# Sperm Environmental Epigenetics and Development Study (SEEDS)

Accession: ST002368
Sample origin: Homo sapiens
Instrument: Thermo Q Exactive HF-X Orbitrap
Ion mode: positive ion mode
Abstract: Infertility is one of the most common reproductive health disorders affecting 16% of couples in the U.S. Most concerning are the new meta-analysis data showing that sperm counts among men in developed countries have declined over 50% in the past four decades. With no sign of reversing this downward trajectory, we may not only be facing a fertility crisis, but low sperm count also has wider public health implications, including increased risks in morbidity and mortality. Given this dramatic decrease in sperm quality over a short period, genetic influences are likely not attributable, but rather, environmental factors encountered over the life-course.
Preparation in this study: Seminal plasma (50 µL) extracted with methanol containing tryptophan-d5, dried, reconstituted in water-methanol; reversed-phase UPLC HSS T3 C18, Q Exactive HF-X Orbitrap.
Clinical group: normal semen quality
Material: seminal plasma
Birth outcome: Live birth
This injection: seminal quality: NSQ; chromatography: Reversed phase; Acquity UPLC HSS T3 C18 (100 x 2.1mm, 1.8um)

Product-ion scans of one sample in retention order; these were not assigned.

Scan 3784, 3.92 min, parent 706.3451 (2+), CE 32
1198.536 / 6%, 1197.553 / 14%,
1100.489 / 5%, 885.416 / 4%,
706.348 / 46%, 599.775 / 34%,
599.279 / 100%, 590.771 / 5%,
499.261 / 4%, 362.207 / 5%,
215.139 / 7%, 187.144 / 39%,
157.098 / 5%, 110.071 / 10%,
101.071 / 9%

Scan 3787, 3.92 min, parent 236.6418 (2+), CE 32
389.236 / 5%, 371.228 / 11%,
260.196 / 9%, 258.146 / 7%,
240.134 / 36%, 222.124 / 9%,
206.117 / 5%, 185.093 / 6%,
167.081 / 4%, 155.080 / 6%,
147.113 / 4%, 130.105 / 4%,
129.102 / 100%, 86.096 / 19%,
84.081 / 33%, 84.044 / 72%,
74.060 / 6%, 58.065 / 6%,
56.050 / 45%

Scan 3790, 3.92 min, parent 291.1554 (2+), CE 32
437.249 / 29%, 324.164 / 26%,
282.149 / 26%, 262.645 / 34%,
252.154 / 10%, 251.150 / 98%,
235.120 / 11%, 234.124 / 26%,
223.155 / 16%, 187.108 / 100%,
178.134 / 10%, 176.065 / 38%,
173.129 / 27%, 166.061 / 34%,
145.061 / 41%, 117.066 / 63%,
110.071 / 100%, 99.055 / 48%,
86.097 / 29%, 70.065 / 46%,
69.045 / 29%, 60.045 / 42%

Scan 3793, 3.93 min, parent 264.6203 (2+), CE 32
371.123 / 4%, 260.197 / 7%,
251.614 / 7%, 244.011 / 4%,
243.109 / 20%, 242.607 / 100%,
234.095 / 14%, 233.601 / 8%,
226.002 / 11%, 214.096 / 7%,
132.102 / 4%, 86.096 / 16%,
84.081 / 11%

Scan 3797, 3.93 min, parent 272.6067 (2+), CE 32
443.155 / 10%, 369.084 / 18%,
351.074 / 27%, 323.080 / 11%,
312.063 / 51%, 294.055 / 25%,
284.072 / 19%, 266.057 / 16%,
258.901 / 19%, 251.096 / 23%,
250.594 / 100%, 250.093 / 14%,
242.084 / 15%, 241.588 / 47%,
241.085 / 9%, 233.077 / 9%,
218.586 / 20%, 173.037 / 10%,
159.028 / 12%, 132.102 / 28%,
86.097 / 91%, 84.081 / 37%

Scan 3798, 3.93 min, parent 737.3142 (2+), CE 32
1215.494 / 9%, 1214.487 / 21%,
1074.447 / 8%, 1073.460 / 25%,
761.300 / 9%, 713.315 / 8%,
695.289 / 7%, 428.179 / 10%,
401.178 / 23%, 347.158 / 25%,
309.114 / 7%, 269.123 / 10%,
260.124 / 100%, 243.109 / 16%,
226.082 / 8%, 225.097 / 8%,
185.092 / 36%, 167.081 / 7%,
163.072 / 8%, 158.093 / 7%,
157.098 / 22%, 141.067 / 20%

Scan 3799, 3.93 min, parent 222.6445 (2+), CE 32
227.022 / 9%, 225.043 / 100%,
209.012 / 5%, 207.032 / 20%,
120.081 / 40%

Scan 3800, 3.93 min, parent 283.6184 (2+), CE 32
302.061 / 22%, 301.060 / 100%,
286.009 / 38%, 268.982 / 22%,
268.109 / 20%, 267.606 / 69%,
266.114 / 42%, 258.600 / 22%,
245.592 / 71%, 245.101 / 22%,
244.604 / 49%, 236.588 / 24%,
222.590 / 42%, 221.600 / 27%,
213.584 / 49%, 155.081 / 22%,
151.081 / 64%, 150.077 / 59%,
110.071 / 24%, 86.096 / 30%,
84.081 / 30%, 74.060 / 32%

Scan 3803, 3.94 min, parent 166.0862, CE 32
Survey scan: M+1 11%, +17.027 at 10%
166.086 / 12%, 120.081 / 100%,
110.024 / 26%, 69.070 / 9%

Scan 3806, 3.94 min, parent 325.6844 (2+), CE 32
395.203 / 20%, 367.206 / 12%,
308.203 / 6%, 265.187 / 12%,
251.261 / 7%, 240.135 / 9%,
187.108 / 40%, 152.144 / 17%,
147.075 / 7%, 129.102 / 22%,
126.920 / 6%, 112.307 / 7%,
110.072 / 57%, 102.057 / 7%,
86.096 / 15%, 84.081 / 21%,
84.045 / 7%, 70.065 / 100%,
60.045 / 9%

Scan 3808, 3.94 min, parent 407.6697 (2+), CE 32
655.263 / 6%, 595.208 / 7%,
501.241 / 21%, 386.220 / 12%,
355.640 / 17%, 325.067 / 6%,
320.126 / 5%, 272.134 / 7%,
255.109 / 8%, 196.061 / 9%,
185.056 / 7%, 157.061 / 12%,
140.034 / 15%, 116.071 / 69%,
113.071 / 8%, 112.088 / 10%,
110.072 / 7%, 102.055 / 15%,
88.039 / 29%, 87.056 / 6%,
84.045 / 9%, 70.065 / 100%

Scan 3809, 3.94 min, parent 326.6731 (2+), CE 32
533.281 / 11%, 404.239 / 16%,
386.233 / 15%, 326.673 / 15%,
318.169 / 23%, 317.669 / 74%,
308.664 / 23%, 255.134 / 25%,
231.096 / 18%, 210.113 / 48%,
203.103 / 45%, 185.091 / 15%,
140.071 / 13%, 132.102 / 15%,
102.055 / 15%, 86.096 / 30%,
84.081 / 26%, 84.044 / 64%,
74.060 / 100%, 70.065 / 18%,
60.044 / 14%, 56.050 / 27%

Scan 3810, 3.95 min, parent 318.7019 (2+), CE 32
507.316 / 4%, 481.330 / 6%,
352.247 / 12%, 334.236 / 5%,
318.702 / 100%, 309.699 / 7%,
296.695 / 4%, 296.193 / 12%,
295.698 / 7%, 287.688 / 9%,
287.186 / 27%, 286.694 / 5%,
278.182 / 6%, 273.690 / 4%,
273.189 / 11%, 265.191 / 8%,
264.184 / 9%, 256.185 / 7%,
156.077 / 10%, 130.086 / 8%,
110.072 / 13%, 84.081 / 36%

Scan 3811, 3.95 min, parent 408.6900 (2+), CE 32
502.243 / 14%, 501.246 / 15%,
408.693 / 24%, 356.142 / 11%,
328.114 / 12%, 271.095 / 17%,
262.141 / 10%, 243.100 / 12%,
240.136 / 13%, 201.123 / 13%,
129.103 / 56%, 117.074 / 12%,
116.071 / 55%, 110.072 / 44%,
102.055 / 20%, 101.071 / 13%,
88.040 / 30%, 86.097 / 18%,
84.080 / 38%, 84.045 / 25%,
71.069 / 16%, 70.065 / 100%

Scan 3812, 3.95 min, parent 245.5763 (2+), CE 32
389.238 / 15%, 371.227 / 22%,
260.196 / 11%, 258.144 / 9%,
240.134 / 46%, 236.642 / 11%,
222.124 / 6%, 203.102 / 7%,
182.352 / 5%, 171.370 / 7%,
147.113 / 6%, 129.102 / 100%,
86.096 / 22%, 84.081 / 27%,
84.044 / 44%, 74.060 / 72%,
56.050 / 35%

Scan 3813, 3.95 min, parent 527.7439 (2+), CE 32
941.395 / 8%, 844.342 / 17%,
527.745 / 100%, 518.747 / 11%,
484.209 / 8%, 475.222 / 8%,
471.702 / 29%, 471.201 / 74%,
462.195 / 7%, 390.210 / 8%,
243.109 / 18%, 225.098 / 10%,
216.099 / 9%, 211.144 / 8%,
187.145 / 8%, 185.092 / 9%,
183.149 / 8%, 157.097 / 13%,
110.071 / 66%, 101.071 / 13%,
86.096 / 40%, 84.044 / 9%

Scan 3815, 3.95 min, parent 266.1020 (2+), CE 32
303.088 / 60%, 285.072 / 13%,
266.105 / 100%, 257.081 / 26%,
247.129 / 27%, 243.611 / 18%,
237.905 / 16%, 231.102 / 47%,
220.095 / 13%, 206.068 / 60%,
201.123 / 36%, 188.060 / 25%,
187.109 / 16%, 178.087 / 31%,
170.049 / 15%, 155.081 / 47%,
132.102 / 55%, 132.081 / 65%,
110.071 / 17%, 88.039 / 16%,
86.096 / 63%, 84.044 / 15%

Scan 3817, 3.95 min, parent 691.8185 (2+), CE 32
691.820 / 100%, 684.342 / 3%,
683.807 / 7%, 683.306 / 17%,
682.828 / 4%, 626.296 / 6%,
625.793 / 11%, 616.786 / 3%,
590.769 / 3%, 590.275 / 6%,
442.197 / 3%, 332.194 / 3%,
295.139 / 4%, 258.108 / 2%,
216.099 / 5%, 185.091 / 4%,
157.097 / 6%, 133.061 / 2%,
129.102 / 11%, 110.071 / 11%,
105.066 / 3%, 101.071 / 6%

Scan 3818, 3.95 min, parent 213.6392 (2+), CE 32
203.940 / 9%, 201.923 / 13%,
198.984 / 7%, 196.095 / 6%,
186.106 / 9%, 185.927 / 7%,
185.103 / 100%, 183.912 / 40%,
178.086 / 6%, 170.079 / 23%,
168.925 / 6%, 167.089 / 68%,
166.087 / 10%, 125.043 / 9%,
111.027 / 32%, 110.071 / 19%,
110.024 / 31%, 99.027 / 7%,
98.023 / 8%, 95.013 / 15%,
70.073 / 15%, 69.070 / 18%

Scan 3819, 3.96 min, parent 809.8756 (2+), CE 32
1405.575 / 3%, 1404.579 / 5%,
1387.523 / 4%, 809.867 / 100%,
801.852 / 10%, 801.367 / 10%,
743.838 / 4%, 703.785 / 3%,
703.307 / 16%, 702.811 / 28%,
694.790 / 3%, 694.299 / 9%,
693.277 / 3%, 627.789 / 3%,
601.758 / 3%, 601.260 / 5%,
503.244 / 3%, 215.139 / 3%,
187.144 / 29%, 157.096 / 2%,
142.123 / 3%, 129.103 / 4%

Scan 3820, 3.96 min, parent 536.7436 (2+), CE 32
705.367 / 12%, 590.345 / 11%,
577.277 / 7%, 536.744 / 100%,
528.238 / 10%, 527.740 / 12%,
483.151 / 6%, 479.230 / 6%,
472.694 / 9%, 462.243 / 8%,
422.218 / 6%, 421.716 / 20%,
368.116 / 5%, 357.671 / 6%,
350.110 / 6%, 253.092 / 11%,
175.119 / 6%, 156.077 / 5%,
129.102 / 5%, 112.087 / 5%,
110.071 / 66%, 84.081 / 7%

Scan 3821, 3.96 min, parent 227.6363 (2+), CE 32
209.092 / 12%, 203.939 / 5%,
201.923 / 7%, 183.912 / 22%,
181.097 / 17%, 117.074 / 5%,
116.071 / 100%, 84.044 / 38%,
70.065 / 21%

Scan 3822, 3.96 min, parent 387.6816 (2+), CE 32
727.710 / 25%, 331.935 / 24%,
283.593 / 26%, 247.133 / 27%,
236.428 / 24%, 132.103 / 24%,
129.103 / 73%, 110.072 / 100%,
84.081 / 44%, 84.045 / 40%,
70.065 / 28%, 60.045 / 30%

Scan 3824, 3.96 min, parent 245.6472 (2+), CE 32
486.761 / 11%, 389.240 / 25%,
371.230 / 24%, 260.197 / 32%,
253.271 / 10%, 241.668 / 11%,
240.135 / 61%, 171.591 / 10%,
129.102 / 100%, 126.106 / 11%,
97.777 / 10%, 86.097 / 19%,
84.081 / 25%, 84.044 / 56%,
74.060 / 85%, 72.637 / 9%,
69.583 / 10%, 61.548 / 11%,
56.050 / 29%

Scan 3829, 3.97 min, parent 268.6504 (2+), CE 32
405.198 / 20%, 268.651 / 67%,
250.106 / 23%, 240.144 / 10%,
232.097 / 67%, 225.132 / 15%,
222.113 / 22%, 204.102 / 36%,
203.104 / 16%, 189.106 / 49%,
186.091 / 42%, 181.144 / 15%,
164.117 / 10%, 156.027 / 100%,
154.083 / 14%, 132.102 / 15%,
122.097 / 28%, 112.086 / 10%,
110.071 / 36%, 91.054 / 14%,
86.097 / 63%, 70.065 / 15%

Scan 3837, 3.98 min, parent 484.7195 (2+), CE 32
805.363 / 17%, 709.312 / 13%,
708.312 / 51%, 621.274 / 10%,
484.720 / 62%, 476.216 / 7%,
403.688 / 25%, 403.187 / 97%,
261.124 / 15%, 233.129 / 15%,
187.146 / 13%, 157.098 / 7%,
147.045 / 10%, 136.076 / 96%,
129.103 / 9%, 119.050 / 7%,
110.072 / 17%, 91.055 / 8%,
86.096 / 6%, 84.080 / 10%,
84.045 / 9%, 70.065 / 100%

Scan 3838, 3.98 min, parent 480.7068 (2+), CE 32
459.212 / 24%, 458.713 / 59%,
450.698 / 22%, 450.199 / 80%,
449.705 / 12%, 413.948 / 9%,
385.189 / 8%, 330.164 / 9%,
276.155 / 11%, 237.126 / 14%,
195.085 / 15%, 167.092 / 11%,
136.076 / 73%, 129.102 / 25%,
128.071 / 9%, 127.087 / 16%,
110.097 / 10%, 110.072 / 100%,
102.055 / 12%, 84.081 / 23%,
84.045 / 33%, 70.065 / 14%

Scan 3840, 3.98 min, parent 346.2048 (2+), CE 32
479.309 / 11%, 350.230 / 14%,
346.207 / 100%, 337.198 / 12%,
332.221 / 6%, 323.695 / 6%,
295.194 / 6%, 294.690 / 11%,
286.677 / 17%, 286.178 / 66%,
277.170 / 7%, 272.183 / 13%,
264.682 / 6%, 264.182 / 14%,
263.673 / 5%, 263.174 / 9%,
255.178 / 14%, 213.097 / 6%,
156.077 / 6%, 130.086 / 11%,
110.072 / 19%, 84.081 / 40%

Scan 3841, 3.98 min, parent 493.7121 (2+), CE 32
585.928 / 20%, 585.601 / 31%,
550.583 / 15%, 493.713 / 53%,
485.205 / 13%, 484.708 / 64%,
439.445 / 13%, 215.140 / 14%,
199.073 / 17%, 188.148 / 20%,
187.144 / 100%, 181.062 / 21%,
157.099 / 11%, 129.102 / 39%,
110.072 / 84%, 102.055 / 17%,
101.071 / 26%, 88.040 / 16%,
86.096 / 36%, 84.081 / 31%,
84.044 / 34%, 70.065 / 95%

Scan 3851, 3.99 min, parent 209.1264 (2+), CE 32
288.203 / 40%, 286.151 / 12%,
267.164 / 8%, 266.161 / 54%,
240.146 / 51%, 200.613 / 16%,
181.097 / 25%, 178.113 / 10%,
177.611 / 71%, 175.119 / 14%,
155.109 / 14%, 154.608 / 100%,
149.579 / 9%, 133.584 / 20%,
132.102 / 8%, 130.050 / 22%,
121.068 / 10%, 112.087 / 13%,
86.096 / 30%, 84.044 / 57%,
70.065 / 33%, 69.070 / 39%

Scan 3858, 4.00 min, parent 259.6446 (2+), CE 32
242.139 / 100%, 232.154 / 20%,
227.939 / 29%, 218.869 / 13%,
214.144 / 92%, 213.922 / 17%,
202.910 / 9%, 196.133 / 12%,
183.912 / 26%, 164.900 / 9%,
145.074 / 38%, 140.107 / 11%,
132.102 / 10%, 130.050 / 7%,
129.102 / 31%, 127.050 / 11%,
102.055 / 8%, 88.039 / 9%,
86.097 / 35%, 84.081 / 23%,
84.044 / 20%, 69.070 / 8%

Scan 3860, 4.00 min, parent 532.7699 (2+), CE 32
692.317 / 23%, 691.821 / 35%,
683.308 / 6%, 643.289 / 9%,
532.770 / 100%, 476.729 / 10%,
476.228 / 19%, 461.878 / 24%,
461.547 / 52%, 455.871 / 8%,
216.098 / 8%, 215.139 / 10%,
187.144 / 85%, 157.098 / 8%,
147.075 / 9%, 142.123 / 7%,
129.103 / 13%, 110.071 / 18%,
101.071 / 16%, 86.096 / 12%,
84.081 / 8%, 84.044 / 9%

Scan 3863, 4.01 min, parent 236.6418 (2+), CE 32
240.135 / 7%, 225.080 / 8%,
223.064 / 100%, 222.978 / 30%,
218.980 / 8%, 207.069 / 23%,
207.031 / 7%, 206.982 / 20%,
204.965 / 18%, 192.964 / 18%,
188.969 / 11%, 174.953 / 9%,
129.102 / 16%, 107.053 / 8%,
84.081 / 6%, 84.045 / 10%,
73.047 / 11%, 59.266 / 5%,
56.050 / 8%

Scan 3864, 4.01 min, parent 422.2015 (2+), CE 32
730.309 / 17%, 501.226 / 12%,
422.207 / 55%, 296.912 / 10%,
154.050 / 12%, 147.112 / 17%,
129.102 / 18%, 116.070 / 17%,
110.071 / 43%, 86.096 / 100%,
84.080 / 26%, 70.065 / 31%

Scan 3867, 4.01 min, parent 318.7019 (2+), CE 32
318.701 / 5%, 229.119 / 17%,
206.084 / 8%, 205.082 / 100%,
187.071 / 5%, 159.076 / 19%,
90.055 / 10%, 86.096 / 58%

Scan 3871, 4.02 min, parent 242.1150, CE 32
242.115 / 77%, 229.916 / 4%,
227.938 / 14%, 201.923 / 15%,
198.125 / 100%, 196.920 / 6%,
183.912 / 44%

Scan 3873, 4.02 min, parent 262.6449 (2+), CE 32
266.913 / 22%, 262.648 / 35%,
253.640 / 32%, 249.098 / 18%,
248.967 / 66%, 248.898 / 72%,
245.091 / 21%, 221.105 / 21%,
189.119 / 61%, 174.900 / 59%,
129.102 / 32%, 124.990 / 19%,
120.066 / 38%, 112.113 / 54%,
110.072 / 100%, 102.056 / 27%,
86.096 / 54%, 84.960 / 30%,
84.081 / 43%, 84.044 / 37%,
74.060 / 36%, 56.050 / 25%

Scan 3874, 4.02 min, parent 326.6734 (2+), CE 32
338.208 / 31%, 318.170 / 32%,
317.668 / 82%, 308.663 / 62%,
241.156 / 39%, 231.098 / 28%,
210.110 / 21%, 203.105 / 52%,
195.081 / 19%, 174.992 / 22%,
151.036 / 32%, 129.103 / 23%,
110.072 / 35%, 98.984 / 47%,
95.866 / 18%, 86.097 / 43%,
84.081 / 46%, 84.045 / 80%,
79.430 / 16%, 74.060 / 100%,
70.065 / 60%, 56.050 / 40%

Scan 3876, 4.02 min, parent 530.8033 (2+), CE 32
702.415 / 7%, 589.331 / 12%,
571.342 / 4%, 530.804 / 65%,
490.262 / 13%, 472.276 / 10%,
419.225 / 8%, 416.259 / 4%,
415.758 / 10%, 257.161 / 6%,
240.134 / 5%, 234.108 / 9%,
231.098 / 6%, 203.103 / 11%,
186.124 / 19%, 147.076 / 11%,
140.071 / 5%, 130.106 / 5%,
130.050 / 7%, 129.102 / 100%,
84.081 / 30%

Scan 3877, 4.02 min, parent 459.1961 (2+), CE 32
479.092 / 25%, 382.782 / 28%,
262.140 / 31%, 229.081 / 37%,
191.883 / 25%, 185.092 / 32%,
145.058 / 26%, 129.102 / 100%,
123.705 / 23%, 110.071 / 74%,
102.054 / 31%, 101.071 / 45%,
84.081 / 77%, 84.044 / 62%,
72.081 / 62%, 71.602 / 24%,
70.065 / 43%

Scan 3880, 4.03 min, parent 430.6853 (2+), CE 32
262.139 / 30%, 203.736 / 17%,
155.118 / 23%, 154.050 / 39%,
138.465 / 19%, 129.102 / 100%,
110.071 / 45%, 102.054 / 21%,
84.081 / 72%, 84.044 / 49%,
70.065 / 30%, 69.685 / 17%

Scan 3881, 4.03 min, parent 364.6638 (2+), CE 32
401.562 / 27%, 287.551 / 29%,
217.363 / 31%, 202.109 / 63%,
158.003 / 24%, 147.076 / 34%,
130.050 / 52%, 129.103 / 59%,
110.072 / 100%, 103.958 / 26%,
86.096 / 41%, 84.081 / 64%,
84.044 / 65%, 64.292 / 24%

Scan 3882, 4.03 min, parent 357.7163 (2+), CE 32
479.237 / 24%, 442.273 / 32%,
421.717 / 25%, 404.265 / 20%,
357.720 / 87%, 352.493 / 23%,
352.165 / 32%, 253.094 / 28%,
244.129 / 27%, 130.066 / 27%,
129.102 / 100%, 116.071 / 28%,
110.071 / 79%, 102.055 / 16%,
88.039 / 22%, 86.097 / 18%,
84.081 / 93%, 84.045 / 38%,
72.081 / 29%, 70.066 / 45%,
70.029 / 33%, 57.021 / 18%

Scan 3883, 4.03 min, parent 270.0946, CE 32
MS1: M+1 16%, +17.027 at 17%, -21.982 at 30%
256.912 / 74%, 110.071 / 46%,
104.001 / 60%, 84.081 / 100%

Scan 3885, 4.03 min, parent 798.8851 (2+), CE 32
1535.298 / 8%, 1478.712 / 8%,
798.889 / 100%, 790.371 / 13%,
692.819 / 17%, 692.314 / 61%,
691.818 / 92%, 683.306 / 19%,
626.273 / 10%, 290.196 / 7%,
187.144 / 55%, 129.102 / 16%,
110.071 / 15%

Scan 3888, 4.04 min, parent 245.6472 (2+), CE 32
419.228 / 6%, 389.243 / 16%,
371.230 / 19%, 260.197 / 14%,
258.145 / 8%, 245.647 / 8%,
240.134 / 44%, 236.641 / 7%,
222.124 / 7%, 217.956 / 7%,
213.960 / 7%, 203.103 / 6%,
199.944 / 7%, 186.124 / 6%,
183.913 / 25%, 147.114 / 7%,
129.102 / 100%, 86.096 / 20%,
84.081 / 28%, 84.044 / 46%,
74.060 / 62%, 56.050 / 23%

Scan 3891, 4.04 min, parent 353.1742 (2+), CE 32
574.247 / 15%, 503.281 / 7%,
459.222 / 8%, 344.186 / 7%,
287.626 / 9%, 272.181 / 7%,
247.130 / 7%, 222.126 / 7%,
205.098 / 8%, 203.066 / 7%,
175.071 / 20%, 132.102 / 36%,
130.050 / 13%, 129.102 / 90%,
101.071 / 7%, 88.039 / 50%,
86.096 / 100%, 84.081 / 40%,
84.044 / 14%, 74.060 / 9%,
72.081 / 14%, 70.029 / 7%

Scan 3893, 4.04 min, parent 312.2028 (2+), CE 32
507.320 / 7%, 468.329 / 20%,
441.341 / 7%, 440.334 / 25%,
355.247 / 16%, 352.251 / 14%,
327.250 / 14%, 312.203 / 100%,
299.063 / 26%, 288.693 / 6%,
281.053 / 7%, 256.178 / 9%,
228.180 / 10%, 211.156 / 12%,
157.109 / 7%, 156.077 / 89%,
116.071 / 18%, 112.087 / 7%,
110.071 / 84%, 86.096 / 16%,
72.081 / 7%, 70.065 / 35%

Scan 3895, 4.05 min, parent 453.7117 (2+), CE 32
392.157 / 7%, 362.165 / 5%,
258.108 / 6%, 240.099 / 19%,
218.114 / 10%, 212.104 / 7%,
201.124 / 13%, 201.086 / 6%,
195.077 / 5%, 147.077 / 100%,
145.061 / 6%, 130.050 / 58%,
129.103 / 10%, 129.066 / 22%,
110.072 / 19%, 102.055 / 13%,
101.071 / 19%, 86.096 / 10%,
84.081 / 11%, 84.044 / 33%,
72.081 / 8%, 70.065 / 8%

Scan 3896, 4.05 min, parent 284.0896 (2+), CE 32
421.103 / 7%, 393.107 / 7%,
375.097 / 14%, 302.061 / 7%,
286.012 / 12%, 284.088 / 42%,
276.080 / 7%, 275.576 / 22%,
262.082 / 17%, 261.579 / 100%,
253.076 / 5%, 252.572 / 10%,
247.582 / 8%, 206.063 / 6%,
205.571 / 6%, 197.058 / 6%,
183.061 / 16%, 130.050 / 8%,
110.071 / 8%, 102.055 / 15%,
84.044 / 29%, 72.081 / 5%

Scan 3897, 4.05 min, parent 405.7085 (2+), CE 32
521.288 / 14%, 405.703 / 21%,
384.215 / 22%, 383.714 / 76%,
382.705 / 27%, 375.199 / 16%,
327.171 / 21%, 318.660 / 14%,
318.167 / 13%, 309.655 / 18%,
309.160 / 11%, 292.141 / 17%,
164.082 / 100%, 153.066 / 10%,
147.055 / 16%, 136.089 / 10%,
132.103 / 10%, 129.102 / 35%,
110.072 / 10%, 87.055 / 19%,
86.096 / 57%, 84.081 / 27%

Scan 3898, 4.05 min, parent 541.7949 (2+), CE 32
826.437 / 24%, 825.942 / 53%,
825.439 / 56%, 618.656 / 27%,
618.324 / 24%, 550.960 / 32%,
550.632 / 30%, 541.795 / 79%,
229.118 / 21%, 204.086 / 38%,
201.123 / 95%, 186.076 / 49%,
144.066 / 51%, 138.055 / 49%,
129.102 / 53%, 126.055 / 64%,
110.071 / 100%, 86.097 / 29%,
85.029 / 23%, 84.081 / 22%,
84.044 / 26%, 75.044 / 73%

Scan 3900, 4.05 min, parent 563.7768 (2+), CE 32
563.776 / 100%, 549.282 / 4%,
548.769 / 7%, 541.762 / 7%,
526.773 / 4%, 402.544 / 3%,
353.082 / 3%, 317.138 / 3%,
238.142 / 3%, 201.125 / 4%,
191.040 / 4%, 138.058 / 3%,
129.634 / 3%, 129.103 / 6%,
110.071 / 16%, 84.081 / 5%,
84.044 / 3%

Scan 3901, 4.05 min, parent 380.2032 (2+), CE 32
570.312 / 11%, 240.136 / 31%,
239.148 / 21%, 226.119 / 13%,
222.126 / 10%, 209.091 / 12%,
188.495 / 11%, 187.145 / 29%,
172.072 / 25%, 147.075 / 13%,
144.077 / 15%, 129.102 / 100%,
110.072 / 18%, 101.071 / 20%,
88.040 / 43%, 87.055 / 31%,
86.097 / 36%, 84.081 / 70%,
84.045 / 30%, 72.081 / 42%,
70.065 / 48%, 70.029 / 10%

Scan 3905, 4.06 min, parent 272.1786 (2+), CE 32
394.830 / 15%, 313.263 / 25%,
295.171 / 19%, 272.178 / 33%,
259.874 / 28%, 258.900 / 100%,
243.658 / 15%, 230.908 / 44%,
216.892 / 23%, 203.881 / 35%,
203.103 / 15%, 202.913 / 37%,
201.918 / 19%, 185.936 / 14%,
170.275 / 15%, 129.102 / 64%,
86.096 / 48%, 84.081 / 34%,
84.045 / 52%, 74.060 / 69%,
72.081 / 50%, 56.050 / 17%

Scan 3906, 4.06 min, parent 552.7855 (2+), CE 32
818.403 / 11%, 817.916 / 12%,
552.781 / 95%, 546.923 / 17%,
546.250 / 16%, 535.421 / 49%,
507.194 / 11%, 424.154 / 16%,
325.078 / 10%, 234.108 / 16%,
201.124 / 29%, 147.076 / 11%,
130.050 / 11%, 129.139 / 23%,
129.102 / 57%, 129.066 / 11%,
112.112 / 19%, 110.072 / 93%,
101.071 / 10%, 86.096 / 17%,
84.081 / 100%, 84.044 / 24%

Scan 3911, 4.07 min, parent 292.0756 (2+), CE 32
302.795 / 47%, 277.922 / 60%,
261.889 / 100%, 261.432 / 29%,
219.866 / 41%, 167.034 / 37%,
156.075 / 31%, 136.076 / 40%,
130.050 / 42%, 129.103 / 35%,
113.942 / 29%, 102.056 / 48%,
86.097 / 30%, 84.081 / 45%,
84.044 / 74%, 70.066 / 77%

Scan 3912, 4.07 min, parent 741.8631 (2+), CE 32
1268.587 / 11%, 741.867 / 54%,
635.297 / 37%, 634.797 / 100%,
626.288 / 4%, 625.791 / 5%,
590.276 / 7%, 570.297 / 5%,
295.140 / 4%, 218.150 / 7%,
216.098 / 5%, 215.139 / 7%,
187.144 / 45%, 185.092 / 4%,
157.097 / 6%, 129.102 / 10%,
110.071 / 11%

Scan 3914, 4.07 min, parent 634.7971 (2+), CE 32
634.797 / 100%, 626.287 / 7%,
625.793 / 6%, 590.771 / 4%,
590.273 / 9%, 586.271 / 4%,
570.293 / 4%, 433.241 / 4%,
295.141 / 4%, 258.106 / 3%,
241.082 / 3%, 240.097 / 3%,
225.098 / 3%, 221.103 / 3%,
218.150 / 8%, 216.098 / 6%,
185.092 / 5%, 157.097 / 9%,
129.102 / 14%, 110.071 / 16%,
105.066 / 4%, 101.071 / 8%

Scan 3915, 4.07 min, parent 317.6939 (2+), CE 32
479.311 / 9%, 350.230 / 12%,
332.219 / 8%, 317.694 / 100%,
308.692 / 11%, 295.686 / 5%,
295.185 / 12%, 294.693 / 6%,
286.679 / 11%, 286.178 / 38%,
277.173 / 11%, 272.183 / 9%,
264.184 / 10%, 263.177 / 11%,
255.179 / 14%, 241.108 / 5%,
156.076 / 14%, 130.087 / 9%,
115.075 / 6%, 110.071 / 15%,
86.096 / 6%, 84.081 / 37%

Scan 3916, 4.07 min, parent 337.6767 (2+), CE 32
526.241 / 10%, 525.243 / 24%,
414.210 / 15%, 399.236 / 13%,
397.183 / 23%, 297.657 / 13%,
297.156 / 47%, 288.150 / 36%,
268.142 / 10%, 249.129 / 13%,
241.080 / 11%, 213.088 / 10%,
195.074 / 12%, 157.110 / 10%,
132.102 / 19%, 115.087 / 9%,
112.087 / 12%, 110.072 / 10%,
102.055 / 16%, 86.096 / 69%,
84.044 / 100%, 70.065 / 17%

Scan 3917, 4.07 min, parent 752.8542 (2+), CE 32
1291.588 / 5%, 1290.566 / 11%,
1201.510 / 2%, 1193.520 / 2%,
752.857 / 100%, 744.342 / 2%,
743.854 / 2%, 721.290 / 2%,
708.334 / 3%, 693.280 / 3%,
646.290 / 13%, 645.788 / 32%,
636.778 / 3%, 601.265 / 5%,
592.269 / 3%, 503.233 / 2%,
218.151 / 3%, 215.140 / 3%,
187.144 / 31%, 157.099 / 2%,
142.124 / 2%, 129.102 / 5%

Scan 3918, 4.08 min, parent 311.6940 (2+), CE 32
467.251 / 31%, 449.237 / 19%,
352.254 / 19%, 338.211 / 52%,
336.155 / 20%, 311.693 / 68%,
303.164 / 21%, 302.664 / 57%,
293.658 / 37%, 231.096 / 19%,
203.103 / 34%, 182.081 / 71%,
165.055 / 52%, 136.076 / 49%,
129.103 / 30%, 116.070 / 29%,
110.072 / 33%, 86.097 / 28%,
84.081 / 44%, 84.044 / 77%,
74.060 / 100%, 70.065 / 60%
